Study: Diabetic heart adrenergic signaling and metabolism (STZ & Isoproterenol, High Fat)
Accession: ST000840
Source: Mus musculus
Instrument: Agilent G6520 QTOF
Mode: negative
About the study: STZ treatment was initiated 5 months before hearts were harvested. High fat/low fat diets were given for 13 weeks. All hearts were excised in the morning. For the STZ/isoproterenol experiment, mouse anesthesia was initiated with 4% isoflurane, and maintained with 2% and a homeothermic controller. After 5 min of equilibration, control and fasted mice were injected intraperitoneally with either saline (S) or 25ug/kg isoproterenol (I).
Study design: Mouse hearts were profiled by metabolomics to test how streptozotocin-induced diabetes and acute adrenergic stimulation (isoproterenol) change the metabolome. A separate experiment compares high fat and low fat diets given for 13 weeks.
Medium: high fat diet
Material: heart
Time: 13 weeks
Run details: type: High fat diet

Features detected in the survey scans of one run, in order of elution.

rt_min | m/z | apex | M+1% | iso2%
1.66 | 325.007 | 2.8e3 | - | -
1.66 | 388.113 | 1.8e3 | - | -
1.66 | 339.016 | 1.6e3 | - | -
1.66 | 263.082 | 1.3e3 | - | -
1.66 | 389.103 | 1.2e3 | - | -
1.66 | 317.077 | 9.5e2 | - | -
1.66 | 204.899 | 9.2e2 | - | -
1.68 | 345.072 | 4.5e3 | 20 | 43
1.68 | 247.028 | 4.3e3 | - | -
1.68 | 274.036 | 2.7e3 | 19 | 43
1.68 | 116.955 | 1.4e3 | - | -
1.68 | 208.920 | 1.1e3 | - | -
1.68 | 332.081 | 9.9e2 | - | -
1.68 | 470.234 | 9.9e2 | - | -
1.68 | 253.007 | 9.3e2 | - | -
1.70 | 327.006 | 1.5e3 | - | -
1.70 | 136.925 | 1.0e3 | - | -
1.70 | 164.967 | 8.4e2 | - | -
1.71 | 232.910 | 3.0e3 | - | -
1.71 | 188.927 | 2.4e3 | - | -
1.71 | 249.023 | 1.7e3 | - | -
1.71 | 286.893 | 1.4e3 | - | -
1.71 | 208.922 | 1.2e3 | - | -
1.71 | 329.080 | 9.5e2 | - | -
1.73 | 116.958 | 1.7e3 | - | -
1.73 | 421.202 | 1.0e3 | - | -
1.73 | 407.257 | 8.8e2 | - | -
1.73 | 501.230 | 8.4e2 | - | -
1.75 | 199.792 | 1.0e3 | - | -
1.75 | 160.830 | 9.0e2 | - | -
1.75 | 180.916 | 8.7e2 | - | -
1.76 | 812.498 | 1.5e3 | 55 | 32
1.76 | 522.258 | 1.1e3 | - | -
1.76 | 459.057 | 1.0e3 | - | -
1.78 | 141.007 | 2.7e3 | - | -
1.78 | 545.251 | 1.0e3 | - | -
1.78 | 623.284 | 9.1e2 | - | -
1.80 | 316.082 | 1.1e3 | - | -
1.80 | 632.318 | 1.1e3 | - | -
1.80 | 465.200 | 1.1e3 | - | -
1.80 | 419.050 | 8.8e2 | - | -
1.81 | 549.285 | 4.7e3 | - | -
1.81 | 521.254 | 3.5e3 | - | -
1.81 | 547.273 | 3.1e3 | 41 | -
1.81 | 417.054 | 1.9e3 | - | -
1.81 | 197.795 | 1.7e3 | - | -
1.81 | 681.289 | 1.4e3 | 51 | -
1.81 | 537.248 | 1.3e3 | - | -
1.83 | 593.310 | 2.4e3 | - | -
1.83 | 491.204 | 2.3e3 | - | -
1.83 | 519.232 | 2.2e3 | - | -
1.83 | 505.206 | 2.0e3 | - | -
1.83 | 469.211 | 2.0e3 | - | -
1.83 | 533.270 | 1.9e3 | - | -
1.83 | 525.251 | 1.0e3 | - | -
1.85 | 523.266 | 2.3e3 | 38 | -
1.85 | 573.288 | 2.0e3 | - | -
1.85 | 535.220 | 1.2e3 | - | -
1.85 | 289.125 | 1.2e3 | - | -
1.85 | 471.212 | 1.0e3 | - | -
1.85 | 660.255 | 8.8e2 | - | -
1.86 | 576.305 | 4.6e3 | - | -
1.86 | 599.296 | 4.3e3 | - | -
1.86 | 431.196 | 3.2e3 | - | -
1.86 | 314.085 | 2.5e3 | - | -
1.86 | 467.185 | 2.0e3 | - | -
1.86 | 497.218 | 1.1e3 | - | -
1.86 | 120.030 | 8.7e2 | - | -
1.86 | 456.210 | 8.5e2 | - | -
1.88 | 483.230 | 5.0e3 | 50 | -
1.88 | 506.300 | 4.6e3 | - | -
1.88 | 152.985 | 3.8e3 | - | -
1.88 | 517.202 | 2.6e3 | - | -
1.88 | 519.248 | 2.4e3 | - | -
1.88 | 508.234 | 2.2e3 | - | -
1.88 | 507.297 | 2.0e3 | - | -
1.88 | 277.046 | 1.8e3 | - | -
1.88 | 495.298 | 1.5e3 | - | -
1.88 | 928.528 | 1.1e3 | - | -
1.88 | 496.238 | 1.1e3 | - | -
1.88 | 411.231 | 1.0e3 | - | -
1.88 | 676.453 | 9.6e2 | - | -
1.88 | 432.208 | 8.7e2 | - | -
1.90 | 566.300 | 4.9e3 | 51 | -
1.90 | 460.237 | 3.4e3 | - | -
1.90 | 507.226 | 3.1e3 | - | -
1.90 | 462.261 | 2.2e3 | - | -
1.90 | 976.528 | 1.9e3 | 55 | -
1.90 | 630.502 | 1.8e3 | - | -
1.90 | 500.336 | 1.6e3 | - | -
1.90 | 503.274 | 1.4e3 | - | -
1.90 | 608.327 | 1.4e3 | - | -
1.90 | 488.258 | 1.4e3 | - | -
1.90 | 180.008 | 1.3e3 | - | -
1.90 | 952.532 | 1.3e3 | 62 | -
1.90 | 638.271 | 1.1e3 | - | -
1.90 | 847.577 | 1.1e3 | - | -
1.90 | 490.239 | 1.0e3 | - | -
1.90 | 357.913 | 1.0e3 | - | -
1.90 | 516.272 | 9.9e2 | - | -
1.90 | 569.306 | 9.5e2 | - | -
1.90 | 954.545 | 9.1e2 | - | -
1.90 | 623.293 | 9.0e2 | - | -
1.91 | 564.511 | 4.9e3 | 47 | -
1.91 | 550.290 | 4.3e3 | - | -
1.91 | 518.296 | 3.5e3 | - | -
1.91 | 390.263 | 3.3e3 | - | -
1.91 | 560.306 | 3.2e3 | - | -
1.91 | 600.297 | 2.6e3 | - | -
1.91 | 455.199 | 2.6e3 | - | -
1.91 | 509.233 | 2.2e3 | - | -
1.91 | 601.302 | 2.2e3 | - | -
1.91 | 464.271 | 2.1e3 | - | -
1.91 | 468.226 | 1.6e3 | - | -
1.91 | 1000.528 | 1.6e3 | 58 | -
1.91 | 527.277 | 1.4e3 | - | -
1.91 | 572.273 | 1.3e3 | - | -
1.91 | 612.266 | 1.2e3 | - | -
1.91 | 472.193 | 1.1e3 | - | -
1.91 | 1002.542 | 1.1e3 | - | -
1.91 | 978.541 | 1.1e3 | - | -
1.91 | 291.122 | 1.0e3 | - | -
1.91 | 476.284 | 9.6e2 | - | -
1.91 | 1024.528 | 9.3e2 | - | -
1.91 | 1075.606 | 9.0e2 | - | -
1.93 | 539.323 | 5.0e3 | - | -
1.93 | 727.964 | 4.6e3 | 22 | -
1.93 | 585.327 | 4.6e3 | 36 | 21
1.93 | 463.273 | 3.9e3 | - | -
1.93 | 508.315 | 3.6e3 | 48 | -
1.93 | 513.205 | 3.6e3 | 35 | -
1.93 | 431.200 | 3.0e3 | - | -
1.93 | 493.203 | 3.0e3 | - | -
1.93 | 505.267 | 2.6e3 | - | -
1.93 | 242.164 | 2.4e3 | - | -
1.93 | 146.072 | 2.2e3 | - | -
1.93 | 675.448 | 2.0e3 | - | -
1.93 | 479.191 | 1.9e3 | - | -
1.93 | 568.318 | 1.9e3 | - | -
1.93 | 515.321 | 1.8e3 | - | -
1.93 | 591.292 | 1.6e3 | 47 | -
1.93 | 596.282 | 1.6e3 | 50 | -
1.93 | 441.280 | 1.5e3 | - | -
1.93 | 603.934 | 1.4e3 | - | -
1.93 | 553.186 | 1.4e3 | - | -
1.93 | 279.038 | 1.3e3 | - | -
1.93 | 570.316 | 1.1e3 | - | -
1.93 | 1073.601 | 9.7e2 | - | -
1.93 | 124.993 | 9.0e2 | - | -
1.95 | 494.299 | 4.3e3 | 36 | -
1.95 | 574.290 | 3.8e3 | - | -
1.95 | 655.533 | 3.6e3 | - | -
1.95 | 489.214 | 2.3e3 | - | -
1.95 | 367.220 | 1.5e3 | - | -
1.95 | 997.979 | 1.5e3 | - | -
1.95 | 514.295 | 1.2e3 | - | -
1.95 | 595.310 | 1.2e3 | - | -
1.95 | 118.895 | 1.1e3 | - | -
1.95 | 341.192 | 1.1e3 | - | -
1.95 | 626.717 | 1.0e3 | - | -
1.95 | 360.241 | 9.9e2 | - | -
1.95 | 618.304 | 8.8e2 | - | -
1.96 | 629.501 | 4.8e3 | - | -
1.96 | 542.324 | 4.8e3 | 45 | -
1.96 | 540.318 | 2.7e3 | - | -
1.96 | 319.117 | 2.5e3 | - | -
1.96 | 581.932 | 2.5e3 | - | -
1.96 | 513.305 | 2.3e3 | - | -
1.96 | 265.238 | 2.3e3 | - | -
1.96 | 324.273 | 2.3e3 | - | -
1.96 | 670.553 | 1.7e3 | - | -
1.96 | 315.271 | 1.4e3 | - | -
1.96 | 594.315 | 1.3e3 | - | -
1.96 | 472.202 | 1.3e3 | - | -
1.96 | 624.530 | 1.2e3 | - | -
1.96 | 1123.607 | 1.2e3 | - | -
1.96 | 1097.600 | 1.1e3 | 79 | -
1.96 | 828.958 | 1.1e3 | - | -
1.96 | 693.942 | 1.1e3 | - | -
1.96 | 544.307 | 1.0e3 | - | -
1.96 | 362.258 | 8.9e2 | - | -
1.96 | 202.094 | 8.7e2 | - | -
1.96 | 716.500 | 8.7e2 | - | -
1.98 | 297.230 | 3.5e3 | - | -
1.98 | 322.258 | 3.3e3 | 28 | -
1.98 | 644.566 | 1.9e3 | - | -
1.98 | 269.214 | 1.9e3 | - | -
1.98 | 487.193 | 1.3e3 | - | -
1.98 | 561.308 | 1.2e3 | - | -
1.98 | 618.312 | 1.1e3 | - | -
1.98 | 844.571 | 1.0e3 | 76 | -
1.98 | 296.235 | 9.9e2 | - | -
1.98 | 616.285 | 9.8e2 | - | -
1.98 | 243.176 | 9.4e2 | - | -
1.98 | 663.287 | 8.9e2 | - | -
2.00 | 619.560 | 3.0e3 | - | -
2.00 | 277.196 | 2.6e3 | - | -
2.00 | 157.112 | 2.0e3 | - | -
2.00 | 217.106 | 1.9e3 | - | -
2.00 | 240.226 | 1.5e3 | - | -
